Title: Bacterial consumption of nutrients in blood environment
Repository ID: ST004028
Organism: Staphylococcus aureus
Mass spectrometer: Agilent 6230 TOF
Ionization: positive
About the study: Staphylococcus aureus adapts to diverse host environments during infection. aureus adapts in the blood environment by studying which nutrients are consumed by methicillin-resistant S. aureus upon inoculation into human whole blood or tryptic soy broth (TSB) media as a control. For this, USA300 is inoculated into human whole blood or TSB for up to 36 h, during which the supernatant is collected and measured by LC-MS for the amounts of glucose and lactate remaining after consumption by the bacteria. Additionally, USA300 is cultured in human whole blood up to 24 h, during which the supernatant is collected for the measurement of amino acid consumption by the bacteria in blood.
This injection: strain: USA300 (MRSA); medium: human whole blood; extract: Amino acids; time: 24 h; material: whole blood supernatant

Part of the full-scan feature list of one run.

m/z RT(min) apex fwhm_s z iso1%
216.077 14.43 7.1e3 5 - -
159.012 14.45 9.8e3 39 - -
276.087 14.45 6.8e3 27 - -
213.104 14.47 1.0e4 30 - -
232.108 14.48 9.3e3 13 - -
262.093 14.48 8.6e3 11 - -
192.057 14.48 8.1e3 10 - -
200.033 14.48 8.0e3 19 - -
322.191 14.50 1.8e4 48 - -
327.076 14.50 9.2e3 11 - -
293.145 14.52 1.9e4 40 - -
257.132 14.52 9.0e3 80 - -
307.142 14.52 8.6e3 7 - -
215.119 14.53 2.2e4 139 - -
309.142 14.53 9.7e3 21 - -
236.098 14.53 9.0e3 7 - -
280.177 14.53 8.1e3 11 - -
251.177 14.53 8.0e3 24 - -
224.109 14.53 6.6e3 7 - -
176.141 14.53 6.4e3 137 - -
285.100 14.55 9.7e3 39 - -
263.172 14.55 9.6e3 45 - -
189.059 14.55 8.8e3 9 - -
279.147 14.57 1.3e4 52 - -
203.099 14.57 6.9e3 9 - -
219.059 14.57 6.9e3 84 - -
273.169 14.58 7.7e3 64 - -
311.152 14.60 1.9e4 153 - -
323.175 14.62 8.1e3 7 - -
142.080 14.62 8.0e3 20 - -
413.226 14.62 6.9e3 81 - -
399.250 14.62 6.7e3 11 - -
170.078 14.63 9.8e3 77 - -
113.049 14.63 6.9e3 31 - -
327.136 14.65 9.6e3 12 - -
307.136 14.65 8.8e3 11 - -
246.125 14.65 8.8e3 5 - -
249.107 14.67 1.3e4 46 - -
281.152 14.68 9.1e3 14 - -
254.107 14.68 7.2e3 11 - -
104.059 14.68 6.7e3 31 - -
296.164 14.68 6.7e3 9 - -
252.989 14.70 1.1e4 26 - -
322.186 14.72 1.5e4 6 - -
262.099 14.72 9.3e3 20 - -
280.172 14.72 7.5e3 6 - -
182.991 14.72 6.6e3 15 - -
264.204 14.73 8.8e3 10 - -
127.032 14.75 2.6e4 8 - -
222.113 14.75 9.7e3 9 - -
232.109 14.75 8.9e3 23 - -
250.182 14.77 2.5e4 121 - -
270.110 14.77 1.2e4 21 - -
305.130 14.80 8.9e3 13 - -
192.058 14.80 8.8e3 20 - -
266.160 14.80 8.8e3 7 - -
200.030 14.80 8.3e3 12 - -
351.177 14.80 7.8e3 8 - -
315.028 14.80 7.6e3 30 - -
322.190 14.82 1.7e4 54 - -
235.084 14.82 1.3e4 15 - -
189.061 14.82 8.2e3 64 - -
293.149 14.83 1.8e4 16 - -
295.207 14.83 1.7e4 175 - -
76.037 14.83 1.4e4 35 - -
233.087 14.83 1.0e4 17 - -
327.075 14.83 9.4e3 5 - -
115.082 14.83 9.0e3 11 - -
170.076 14.83 8.5e3 14 - -
188.059 14.83 7.8e3 40 - -
199.133 14.83 7.5e3 30 - -
230.175 14.83 6.9e3 110 - -
208.561 14.83 6.5e3 52 - -
178.125 14.85 2.9e4 167 - -
297.145 14.85 6.8e3 21 - -
277.152 14.87 9.0e3 5 - -
236.091 14.88 9.1e3 17 - -
127.051 14.90 2.8e4 12 - -
262.098 14.90 1.0e4 11 - -
216.075 14.90 7.8e3 8 - -
237.111 14.92 2.5e4 142 - -
123.015 14.92 1.4e4 5 - -
287.090 14.92 7.9e3 7 - -
223.098 14.93 1.5e4 24 - -
270.113 14.93 1.1e4 29 - -
293.147 14.95 2.0e4 11 - -
158.968 14.95 8.9e3 40 - -
235.136 14.97 1.5e4 15 - -
132.099 14.97 1.5e4 95 - -
175.027 14.97 1.2e4 95 - -
263.169 14.97 1.0e4 25 - -
309.144 14.98 9.5e3 42 - -
399.247 14.98 7.6e3 22 - -
199.126 14.98 7.2e3 22 - -
254.110 15.00 7.9e3 28 - -
351.184 15.00 7.6e3 11 - -
216.082 15.00 6.9e3 7 - -
319.156 15.00 6.3e3 14 - -
115.080 15.02 8.9e3 9 - -
199.132 15.02 7.3e3 17 - -
142.079 15.02 7.2e3 17 - -
271.104 15.03 1.3e4 5 - -
327.076 15.03 9.1e3 16 - -
305.130 15.07 8.9e3 27 - -
273.095 15.07 7.5e3 11 - -
231.108 15.08 2.6e4 7 - -
287.094 15.08 9.0e3 28 - -
263.091 15.10 1.5e4 53 - -
127.050 15.12 2.6e4 9 - -
302.968 15.12 7.5e3 39 - -
280.173 15.13 7.7e3 23 - -
323.177 15.13 7.2e3 12 - -
335.194 15.13 6.4e3 12 - -
182.107 15.17 2.3e4 19 - -
188.189 15.17 6.8e3 18 - -
297.149 15.17 6.8e3 9 - -
228.100 15.18 1.9e4 77 - -
158.155 15.18 1.2e4 161 - -
520.343 15.18 7.3e3 20 - -
203.098 15.18 7.1e3 12 - -
112.554 15.20 1.1e4 67 - -
262.099 15.20 9.3e3 9 - -
249.184 15.22 1.3e4 90 - -
232.109 15.22 9.6e3 10 - -
249.107 15.23 1.3e4 45 - -
520.349 15.23 6.5e3 9 - -
132.098 15.25 1.4e4 21 - -
351.182 15.25 8.1e3 11 - -
235.123 15.27 1.4e4 12 - -
281.158 15.27 1.0e4 21 - -
196.094 15.28 1.5e4 140 - -
307.136 15.28 8.5e3 11 - -
291.114 15.28 6.4e3 10 - -
271.107 15.30 1.5e4 22 - -
278.208 15.30 1.5e4 31 - -
236.084 15.32 8.3e3 14 - -
276.083 15.32 7.7e3 45 - -
216.079 15.32 7.0e3 13 - -
233.088 15.33 1.0e4 10 - -
232.105 15.33 9.5e3 31 - -
200.029 15.33 9.3e3 12 - -
351.178 15.33 7.8e3 10 - -
251.176 15.33 7.0e3 15 - -
279.143 15.35 1.2e4 14 - -
213.146 15.35 9.0e3 146 - -
327.138 15.35 8.7e3 44 - -
399.249 15.35 7.0e3 12 - -
291.110 15.35 6.5e3 32 - -
262.094 15.37 9.6e3 16 - -
192.059 15.37 8.2e3 9 - -
170.078 15.38 8.5e3 9 - -
276.085 15.38 7.9e3 14 - -
62.490 15.38 7.5e3 250 - -
182.107 15.40 2.3e4 16 - -
265.176 15.40 1.1e4 125 - -
263.170 15.40 9.8e3 23 - -
381.215 15.40 7.8e3 204 - -
383.153 15.42 2.1e4 82 - -
277.147 15.42 9.0e3 14 - -
199.132 15.42 7.8e3 15 - -
296.159 15.42 6.9e3 14 - -
250.107 15.43 1.0e4 52 - -
170.081 15.43 1.0e4 44 - -
254.108 15.43 7.2e3 6 - -
280.169 15.45 7.2e3 27 - -
268.193 15.45 6.5e3 12 - -
142.076 15.47 8.3e3 21 - -
273.168 15.47 7.2e3 25 - -
251.123 15.48 1.7e4 10 - -
172.087 15.48 7.9e3 54 - -
171.088 15.50 1.2e4 9 - -
249.101 15.50 1.1e4 11 - -
215.115 15.52 1.7e4 8 - -
307.131 15.52 8.0e3 9 - -
210.106 15.53 2.0e4 108 - -
150.123 15.57 1.1e4 262 - -
263.175 15.57 7.5e3 13 - -
222.109 15.58 9.9e3 21 - -
272.093 15.58 8.3e3 65 - -
175.030 15.60 1.1e4 11 - -
235.082 15.62 1.1e4 8 - -
232.109 15.63 1.0e4 14 - -
281.141 15.63 6.3e3 7 - -
205.060 15.65 1.3e4 37 - -
305.118 15.65 1.1e4 10 - -
249.096 15.65 1.1e4 13 - -
182.991 15.65 9.9e3 50 - -
170.076 15.66 1.1e4 26 - -
62.026 15.66 7.3e3 446 - -
490.226 15.66 6.5e3 156 - -
215.110 15.68 1.6e4 9 - -
319.144 15.68 8.7e3 10 - -
142.077 15.68 8.6e3 10 - -
204.545 15.68 7.3e3 248 - -
263.086 15.70 1.8e4 118 - -
252.988 15.70 1.2e4 48 - -
262.098 15.70 1.2e4 17 - -
192.059 15.70 1.1e4 20 - -
236.096 15.70 9.7e3 12 - -
389.036 15.70 7.0e3 19 - -
